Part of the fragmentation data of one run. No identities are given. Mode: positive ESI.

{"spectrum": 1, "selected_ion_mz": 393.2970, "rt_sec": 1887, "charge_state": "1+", "peaks": [[152.9602,0.279],[159.1143,0.032],[168.1139,0.033],[173.0862,0.072],[174.0443,0.049],[216.9662,0.027],[225.7979,0.318],[242.2784,0.050],[248.1982,0.080],[258.9688,0.040],[266.8828,0.030],[275.8612,0.041],[277.8086,0.030],[281.1618,0.229],[282.1694,1.000],[295.2020,0.066],[298.2038,0.026],[324.2231,0.163],[326.2614,0.142],[335.3139,0.142],[355.3044,0.080],[356.1200,0.049],[358.1262,0.027],[376.3967,0.369],[377.1357,0.094]]}

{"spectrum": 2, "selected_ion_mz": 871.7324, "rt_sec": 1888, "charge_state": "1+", "peaks": [[321.2023,0.250],[378.8102,0.045],[551.5846,0.027],[614.5251,0.162],[615.5123,1.000],[616.3206,0.150],[699.1621,0.021],[735.0007,0.026],[769.4821,0.034],[796.6507,0.043],[804.0098,0.115],[812.3009,0.103],[819.2756,0.020],[831.1392,0.049],[855.9764,0.053]]}

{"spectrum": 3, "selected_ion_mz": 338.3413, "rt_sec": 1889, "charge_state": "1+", "peaks": [[111.0724,0.062],[135.0080,0.040],[150.1404,0.046],[152.1068,0.029],[156.2059,0.025],[157.1078,0.041],[164.0287,0.032],[170.1626,0.029],[181.1293,0.036],[191.2369,0.036],[212.8521,0.032],[220.1853,0.035],[224.0853,0.025],[226.1983,0.025],[233.1362,0.069],[241.2156,0.040],[254.9653,0.081],[256.2304,0.250],[257.2175,0.214],[268.2799,0.050],[269.2159,0.037],[282.7048,0.026],[296.1262,0.034],[303.2696,0.112],[304.3124,0.694],[311.1897,0.028],[321.2653,0.139],[322.2980,1.000]]}

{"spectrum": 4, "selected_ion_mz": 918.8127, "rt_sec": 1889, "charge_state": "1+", "peaks": [[325.3000,0.071],[339.3923,0.243],[534.5533,0.375],[577.5970,0.201],[587.5835,0.151],[616.3814,0.121],[617.3406,0.339],[619.5955,0.567],[635.4985,0.359],[661.1757,0.415],[681.5349,0.143],[686.5294,0.170],[720.5956,0.281],[721.3931,0.422],[786.6340,0.308],[791.6220,0.205],[798.5767,0.522],[805.1444,0.390],[833.4918,0.255],[849.9352,0.415],[858.3262,0.560],[860.5438,0.065],[875.8232,1.000],[901.5873,0.393]]}

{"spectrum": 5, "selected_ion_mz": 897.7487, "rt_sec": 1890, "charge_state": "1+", "peaks": [[319.2419,0.132],[320.2643,0.139],[321.3030,0.396],[360.8895,0.036],[369.1496,0.040],[412.8185,0.029],[478.3815,0.062],[561.8094,0.031],[577.5579,0.038],[580.5101,0.035],[599.5579,0.034],[600.4368,0.206],[613.4974,0.173],[614.4574,0.573],[615.6845,0.260],[616.5440,0.545],[640.4997,0.065],[641.5086,0.345],[642.0759,0.093],[642.6315,1.000],[643.3872,0.096],[762.4786,0.046],[779.4526,0.035],[791.9614,0.073],[799.5425,0.051],[839.4318,0.062],[841.4724,0.049],[881.6582,0.032]]}

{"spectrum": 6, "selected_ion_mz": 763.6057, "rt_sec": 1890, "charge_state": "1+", "peaks": [[388.3036,0.037],[393.4044,1.000],[395.2040,0.031],[463.7834,0.058],[485.4163,0.080],[511.2095,0.037],[517.4162,0.170],[519.1186,0.046],[546.0894,0.114],[558.6149,0.035],[565.1435,0.255],[575.7095,0.047],[587.5832,0.069],[604.8810,0.130],[623.4206,0.189],[625.9966,0.169],[626.9734,0.204],[627.8855,0.315],[643.6309,0.283],[646.6277,0.034],[647.2002,0.079],[662.4167,0.072],[681.3054,0.311],[694.4476,0.192],[703.3373,0.898],[705.7023,0.030],[717.3162,0.081],[718.5888,0.089]]}

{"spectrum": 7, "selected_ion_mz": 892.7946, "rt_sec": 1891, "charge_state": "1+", "peaks": [[435.1565,0.149],[498.7503,0.044],[571.2341,0.070],[577.7139,0.106],[601.8209,0.063],[607.7823,0.021],[613.9075,0.039],[637.1752,0.125],[661.3926,0.044],[669.7007,0.047],[671.3765,0.031],[713.4114,0.085],[773.4425,0.145],[833.4281,1.000],[839.2992,0.088],[840.3997,0.051],[875.6161,0.097]]}

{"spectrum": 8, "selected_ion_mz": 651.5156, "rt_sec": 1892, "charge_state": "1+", "peaks": [[281.1178,0.092],[302.6973,0.086],[332.1969,0.100],[339.4085,0.460],[349.1416,0.136],[365.0344,0.075],[379.0437,0.150],[380.0638,0.081],[395.3842,0.291],[431.1794,0.138],[434.7289,0.069],[446.8258,0.102],[447.8356,0.091],[466.9925,0.083],[508.5094,0.165],[515.7112,0.082],[523.2390,0.119],[537.9660,0.099],[571.6581,0.273],[582.6649,1.000],[583.4608,0.116],[591.3264,0.279],[608.0361,0.107],[609.2409,0.081],[610.0895,0.073],[618.1297,0.206],[633.4303,0.201],[634.3950,0.081]]}

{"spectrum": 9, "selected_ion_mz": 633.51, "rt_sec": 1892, "peaks": [[278.8268,0.069],[295.1713,0.056],[295.8907,0.099],[303.2959,0.248],[313.3837,0.072],[320.2062,0.101],[321.1754,1.000],[368.8662,0.086],[377.1856,0.548],[393.4619,0.090],[407.8727,0.060],[428.9760,0.142],[496.5408,0.231],[503.9207,0.059],[507.0236,0.198],[530.4811,0.052],[533.1347,0.089],[548.4871,0.065],[554.0863,0.068],[564.4835,0.081],[571.5374,0.094],[573.5558,0.250],[575.2818,0.209],[586.7546,0.073],[589.0155,0.107],[614.6041,0.098],[615.4727,0.190],[616.4466,0.101]]}

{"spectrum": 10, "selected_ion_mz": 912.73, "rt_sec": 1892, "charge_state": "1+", "peaks": [[318.8049,0.054],[319.3818,0.148],[359.3811,0.030],[560.2310,0.041],[613.5022,1.000],[614.4036,0.310],[615.4763,0.596],[616.9795,0.155],[626.2020,0.029],[627.3982,0.060],[629.4079,0.147],[640.8990,0.043],[641.6537,0.068],[653.1046,0.045],[654.4414,0.101],[655.4277,0.856],[656.1042,0.071],[656.8163,0.094],[737.5512,0.073],[776.3666,0.173],[784.1686,0.046],[811.9191,0.040],[844.5955,0.108],[853.0707,0.033],[853.6581,0.042],[854.8208,0.030],[868.5258,0.031],[894.5276,0.094]]}

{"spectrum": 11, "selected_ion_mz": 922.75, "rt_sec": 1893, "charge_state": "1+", "peaks": [[319.3096,0.101],[603.2975,0.010],[606.4924,0.010],[620.3410,0.036],[625.5156,0.015],[639.4603,0.439],[641.5079,0.019],[651.3243,0.026],[702.2410,0.028],[752.6671,0.011],[786.3295,0.027],[786.8619,0.050],[837.3872,0.030],[854.7101,0.019],[862.5078,0.063],[893.8719,0.013],[922.7415,1.000]]}

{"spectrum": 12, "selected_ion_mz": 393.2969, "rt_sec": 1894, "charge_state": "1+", "peaks": [[217.0587,0.020],[221.1233,0.040],[229.1542,0.038],[233.2488,0.025],[237.1393,0.029],[254.2304,0.023],[256.0282,0.021],[256.9429,0.025],[265.0157,0.025],[274.8360,0.045],[281.1411,1.000],[295.2621,0.027],[335.3967,0.023],[360.3279,0.023],[363.1545,0.025],[367.0867,0.041],[375.2421,0.065]]}

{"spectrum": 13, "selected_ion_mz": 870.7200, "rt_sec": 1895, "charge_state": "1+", "peaks": [[319.2620,0.218],[387.4691,0.030],[447.0842,0.027],[613.4753,1.000],[614.4883,0.092],[636.9186,0.043],[661.2759,0.035],[666.7116,0.030],[734.6060,0.061],[747.3300,0.027],[754.1837,0.030],[793.6041,0.029],[802.6430,0.026],[812.5516,0.026]]}

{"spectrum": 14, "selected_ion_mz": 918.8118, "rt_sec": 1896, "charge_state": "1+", "peaks": [[337.3776,0.046],[339.3858,0.058],[368.1999,0.085],[522.9488,0.101],[574.4205,0.101],[581.7425,0.137],[601.4433,0.063],[603.7060,0.062],[617.7240,0.211],[619.7098,0.061],[620.6264,0.061],[621.3824,0.154],[639.6270,0.067],[655.2491,0.073],[673.2817,0.086],[685.6851,0.112],[752.3788,0.059],[783.5336,0.049],[799.7910,0.069],[821.0711,0.087],[842.1204,0.083],[851.4633,0.058],[853.6018,0.137],[859.6475,1.000],[861.0772,0.111],[883.0399,0.164],[883.5746,0.169],[901.6802,0.403]]}

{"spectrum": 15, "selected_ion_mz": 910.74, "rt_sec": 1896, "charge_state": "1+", "peaks": [[319.1780,0.022],[379.1476,0.020],[468.4585,0.041],[603.6274,0.066],[613.4509,1.000],[614.5198,0.080],[625.4126,0.089],[626.0473,0.034],[627.4804,0.281],[628.6027,0.029],[629.6722,0.036],[630.5168,0.029],[639.3459,0.026],[653.0135,0.115],[653.5181,0.352],[654.5905,0.060],[722.7057,0.042],[773.6490,0.026],[780.5715,0.047],[789.3067,0.029],[849.2994,0.035],[892.2997,0.037]]}

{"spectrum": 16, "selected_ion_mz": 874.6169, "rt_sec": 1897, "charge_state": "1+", "peaks": [[296.3646,0.129],[321.6677,0.506],[322.2008,0.073],[535.0846,0.294],[547.5193,0.326],[560.2764,0.112],[578.3226,0.381],[595.8657,0.142],[615.5898,0.162],[616.4423,0.173],[617.4409,1.000],[618.0244,0.140],[633.6667,0.046],[637.1674,0.153],[642.2959,0.713],[657.3260,0.232],[670.4077,0.287],[728.0306,0.148],[737.3640,0.217],[738.9101,0.596],[754.0453,0.114],[805.8614,0.091],[816.6802,0.252],[840.0821,0.320],[855.6533,0.177]]}

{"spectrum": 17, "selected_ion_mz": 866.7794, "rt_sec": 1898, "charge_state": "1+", "peaks": [[330.1200,0.580],[487.1751,0.523],[551.8181,0.145],[552.4434,0.107],[592.9167,0.048],[610.2448,0.168],[638.3612,0.082],[713.9819,0.210],[730.3964,0.476],[746.5273,0.447],[758.3621,0.120],[759.3386,0.340],[805.7138,0.283],[806.6838,1.000],[808.5596,0.378],[820.2385,0.273],[828.5345,0.083]]}

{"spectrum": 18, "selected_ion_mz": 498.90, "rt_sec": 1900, "peaks": [[159.1264,0.024],[226.9059,0.115],[269.9122,0.041],[274.2449,0.022],[294.9884,0.023],[319.8568,0.023],[332.1933,0.041],[333.2144,0.055],[362.7041,0.335],[372.0251,0.040],[380.2325,0.022],[415.4264,0.024],[417.4125,0.034],[430.7471,1.000],[437.2641,0.065],[439.2466,0.024],[440.1714,0.038],[453.3305,0.095],[462.2702,0.062],[470.5303,0.021],[480.2635,0.048],[480.9268,0.067],[481.5078,0.024]]}

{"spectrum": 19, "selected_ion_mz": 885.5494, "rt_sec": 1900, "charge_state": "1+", "peaks": [[495.3713,0.100],[573.3530,0.072],[588.2426,0.078],[594.5982,0.063],[600.6273,0.103],[602.3177,0.080],[606.6149,0.060],[628.5046,0.211],[631.2976,0.591],[657.2261,1.000],[657.8821,0.066],[680.8052,0.060],[706.5222,0.119],[747.9856,0.066],[748.7231,0.060],[757.5807,0.081],[826.5569,0.064],[867.3412,0.153]]}

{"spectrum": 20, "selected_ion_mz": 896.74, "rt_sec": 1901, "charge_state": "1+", "peaks": [[319.2444,0.563],[613.4330,0.926],[617.2863,0.031],[639.4756,1.000],[692.9845,0.055],[729.6380,0.034],[760.4457,0.056],[828.1420,0.028],[836.4324,0.075],[878.2921,0.038]]}

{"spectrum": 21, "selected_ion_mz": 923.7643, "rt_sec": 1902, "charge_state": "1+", "peaks": [[303.2660,0.044],[319.2789,0.285],[320.1060,0.122],[321.0508,0.110],[431.8800,0.026],[448.5290,0.056],[614.3646,0.085],[627.4327,0.078],[629.4921,0.034],[639.4589,0.400],[640.4663,0.870],[641.4785,0.361],[642.5788,1.000],[643.5643,0.096],[668.7708,0.070],[669.8375,0.043],[697.3725,0.035],[699.5292,0.028],[772.7445,0.066],[782.3314,0.038],[797.3837,0.059],[807.8647,0.033],[808.9374,0.070],[856.9517,0.035],[857.8129,0.051],[865.6408,0.106],[881.7195,0.047],[910.3836,0.101]]}

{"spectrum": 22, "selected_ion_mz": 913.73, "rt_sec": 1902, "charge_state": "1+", "peaks": [[301.0829,0.074],[323.1339,0.113],[527.1589,0.080],[575.4990,0.089],[611.3376,0.084],[613.2233,0.133],[613.7250,0.068],[614.4438,0.591],[615.3624,0.432],[616.6188,0.587],[630.7708,0.158],[633.5329,0.051],[655.1067,0.130],[655.7965,0.135],[656.5253,1.000],[657.8203,0.095],[751.5967,0.090],[776.7226,0.140],[845.7040,0.050],[849.7877,0.048],[855.5889,0.138],[858.2066,0.047],[859.8935,0.191]]}

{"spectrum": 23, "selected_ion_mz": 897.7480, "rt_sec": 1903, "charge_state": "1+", "peaks": [[319.2932,0.243],[320.2699,0.040],[321.3293,0.228],[527.6730,0.022],[599.5193,0.096],[613.4629,0.359],[614.4397,0.079],[615.5164,0.402],[616.5533,0.099],[639.5344,0.027],[641.4708,1.000],[642.4933,0.174],[762.7059,0.058],[764.0485,0.033],[767.9340,0.023]]}

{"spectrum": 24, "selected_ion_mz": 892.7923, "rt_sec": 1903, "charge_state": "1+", "peaks": [[575.2604,0.328],[577.1609,0.227],[582.0479,0.398],[635.4067,0.298],[652.2497,0.291],[689.2389,0.243],[737.1388,0.494],[832.7841,0.845],[848.4239,0.230],[863.1124,0.636],[875.0487,1.000]]}

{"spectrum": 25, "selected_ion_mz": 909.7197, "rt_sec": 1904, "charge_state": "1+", "peaks": [[319.1086,0.051],[341.9161,0.061],[514.2538,0.065],[595.3496,0.044],[599.8955,0.054],[606.3762,0.164],[613.4949,0.490],[614.4755,1.000],[615.3564,0.064],[625.5966,0.078],[626.4435,0.176],[627.3794,0.041],[628.5596,0.154],[629.0643,0.072],[641.5605,0.130],[642.6504,0.049],[647.1597,0.037],[653.3506,0.346],[654.5258,0.646],[655.6937,0.135],[683.3274,0.036],[708.9496,0.044],[775.2785,0.034],[780.6248,0.035],[793.4760,0.098],[811.5843,0.063],[851.5148,0.122],[893.2132,0.126]]}

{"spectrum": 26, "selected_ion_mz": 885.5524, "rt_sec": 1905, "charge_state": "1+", "peaks": [[405.0698,0.020],[469.3124,0.053],[495.4055,0.028],[631.2751,0.373],[632.3077,0.027],[657.3289,1.000],[658.4517,0.048],[723.5500,0.068]]}

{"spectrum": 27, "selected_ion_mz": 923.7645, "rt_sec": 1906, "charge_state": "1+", "peaks": [[319.2201,0.324],[321.2393,0.094],[603.5423,0.031],[629.4351,0.029],[638.9344,0.029],[639.5936,0.623],[640.4409,0.089],[641.4442,1.000],[642.3036,0.051],[667.5609,0.056],[788.5888,0.027],[864.7727,0.025]]}

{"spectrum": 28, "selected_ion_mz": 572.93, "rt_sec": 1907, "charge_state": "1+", "peaks": [[316.9106,0.421],[317.9057,0.244],[318.8965,1.000],[359.6540,0.025],[436.6642,0.061],[456.8976,0.033],[467.2756,0.038],[490.2483,0.023],[513.2717,0.078],[534.6447,0.021],[554.5077,0.029],[555.4424,0.049]]}

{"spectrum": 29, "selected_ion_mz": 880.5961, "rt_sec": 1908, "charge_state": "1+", "peaks": [[285.0833,0.041],[347.4167,0.036],[417.3163,0.243],[540.1137,0.398],[547.1055,0.910],[572.4563,0.218],[577.5528,1.000],[578.3795,0.254],[579.5167,0.211],[580.7973,0.100],[594.4237,0.302],[597.3334,0.034],[601.3993,0.230],[605.5319,0.476],[606.5991,0.496],[623.4874,0.408],[624.0927,0.181],[689.2874,0.078],[716.5737,0.163],[744.4822,0.851],[760.6485,0.651],[764.3643,0.132],[812.5000,0.043],[819.6440,0.514],[820.6470,0.999],[861.6592,0.126],[862.6772,0.546]]}

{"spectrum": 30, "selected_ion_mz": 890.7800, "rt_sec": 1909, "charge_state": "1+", "peaks": [[338.9422,0.158],[491.3144,0.494],[612.1327,0.131],[649.2759,0.206],[650.3420,0.306],[686.4641,1.000],[706.0020,0.682],[710.2017,0.183],[721.6990,0.425],[722.7001,0.125],[732.4067,0.674],[754.1718,0.244],[762.2906,0.318],[770.8222,0.829],[822.7299,0.664],[830.7671,0.635],[832.2889,0.118],[848.6300,0.420],[862.6103,0.144],[873.4158,0.367]]}

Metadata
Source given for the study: sea water
Acquired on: TSQ Vantage (Thermo Scientific)
Method: reverse phase LC, TSQ Vantage SRM, ESI
Material: surface seawater
Setting: coastal bay, surface water
Dataset: MetaboLights MTBLS293 - GNPS Metabolites from surface seawater collected in Narragansett Bay
Tags: sea water
MassIVE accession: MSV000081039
